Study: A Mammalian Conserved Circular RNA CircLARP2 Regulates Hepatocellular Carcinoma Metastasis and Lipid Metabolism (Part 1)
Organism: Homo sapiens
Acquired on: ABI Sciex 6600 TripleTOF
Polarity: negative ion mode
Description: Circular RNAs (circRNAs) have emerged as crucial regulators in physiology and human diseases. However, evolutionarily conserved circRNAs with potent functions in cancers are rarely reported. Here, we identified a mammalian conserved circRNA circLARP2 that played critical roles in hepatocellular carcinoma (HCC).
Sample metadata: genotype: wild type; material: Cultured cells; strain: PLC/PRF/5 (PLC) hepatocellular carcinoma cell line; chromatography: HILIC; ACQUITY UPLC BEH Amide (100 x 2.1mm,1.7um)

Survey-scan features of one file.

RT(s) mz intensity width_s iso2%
2 62.989 1.3e3 1 -
2 236.095 1.2e3 1 -
3 256.237 1.0e3 3 -
3 134.896 1.4e3 3 -
3 172.144 1.1e3 2 -
4 241.216 9.4e2 16 -
4 62.986 1.7e3 23 -
4 223.029 1.3e3 11 -
5 166.016 9.8e2 4 -
5 180.032 4.4e3 23 -
6 172.139 1.0e3 4 -
6 666.062 9.6e2 6 -
6 212.005 9.4e2 8 -
6 122.031 1.1e3 2 -
6 374.879 1.0e3 11 -
7 196.014 1.1e3 5 -
7 255.233 3.6e3 5 -
7 134.896 1.3e3 3 -
7 381.112 1.2e3 4 -
8 172.958 1.3e3 13 -
9 248.970 2.8e3 9 -
9 94.979 1.9e3 4 -
9 135.044 9.2e2 10 -
9 160.936 8.6e2 6 -
10 149.026 8.6e2 7 -
12 305.080 2.4e3 5 -
12 231.942 2.1e3 6 -
12 283.266 1.6e3 5 -
12 183.001 1.2e3 6 -
13 114.935 1.4e3 9 -
13 166.012 1.0e3 7 -
13 172.144 1.1e3 8 -
13 253.139 8.7e2 3 -
13 134.896 1.4e3 4 -
13 227.201 1.1e3 16 -
13 183.137 2.4e3 15 -
13 239.123 1.2e3 7 -
14 89.024 1.5e3 15 -
14 219.178 1.2e3 3 -
15 119.946 2.1e3 15 -
15 204.924 9.5e2 6 -
15 213.052 3.6e3 4 -
15 135.972 3.2e3 8 -
15 166.049 1.0e3 3 -
16 166.017 8.5e2 2 -
16 141.925 1.1e3 6 -
17 239.060 9.1e2 5 -
17 137.024 9.0e2 22 -
17 374.876 1.0e3 4 -
17 117.927 1.5e3 14 -
18 248.974 3.0e3 2 -
18 231.942 1.8e3 7 -
19 239.126 1.5e3 10 -
19 233.155 2.9e3 16 -
19 138.021 2.4e3 7 -
19 664.062 1.4e3 4 -
19 501.189 1.3e3 5 -
19 129.091 1.1e3 9 -
20 235.099 2.3e3 3 -
20 117.929 1.6e3 9 -
21 82.954 2.3e3 3 -
21 574.255 1.9e3 2 -
21 692.127 2.6e3 5 -
21 166.014 9.6e2 14 -
22 201.021 2.9e3 5 -
22 257.049 2.2e3 3 -
22 261.950 1.9e3 5 -
22 435.101 1.1e3 4 -
22 459.293 1.1e3 4 -
23 378.155 4.7e3 3 -
23 197.019 4.3e3 5 -
23 365.234 3.3e3 5 -
23 423.225 3.2e3 3 -
23 369.044 2.3e3 3 -
23 335.228 1.8e3 3 -
23 375.180 1.2e3 5 -
23 93.035 1.1e3 5 -
23 211.035 1.0e3 8 -
23 296.177 9.9e2 4 -
23 320.041 9.9e2 3 -
23 367.131 8.8e2 5 -
23 467.302 6.0e3 9 -
23 172.990 5.4e3 5 -
23 437.256 3.5e3 3 -
23 395.243 2.2e3 5 -
23 463.293 1.9e3 4 -
23 597.307 1.7e3 3 -
23 387.178 1.6e3 4 -
23 217.015 1.5e3 3 -
23 268.067 1.5e3 4 -
23 172.142 1.1e3 11 -
23 257.137 1.1e3 3 -
23 466.211 1.1e3 3 -
23 135.044 1.0e3 8 -
23 356.198 9.1e2 4 -
24 203.000 2.8e3 5 -
24 138.019 2.4e3 11 -
24 354.057 2.3e3 4 -
24 456.035 9.9e2 4 -
24 184.005 9.4e2 5 -
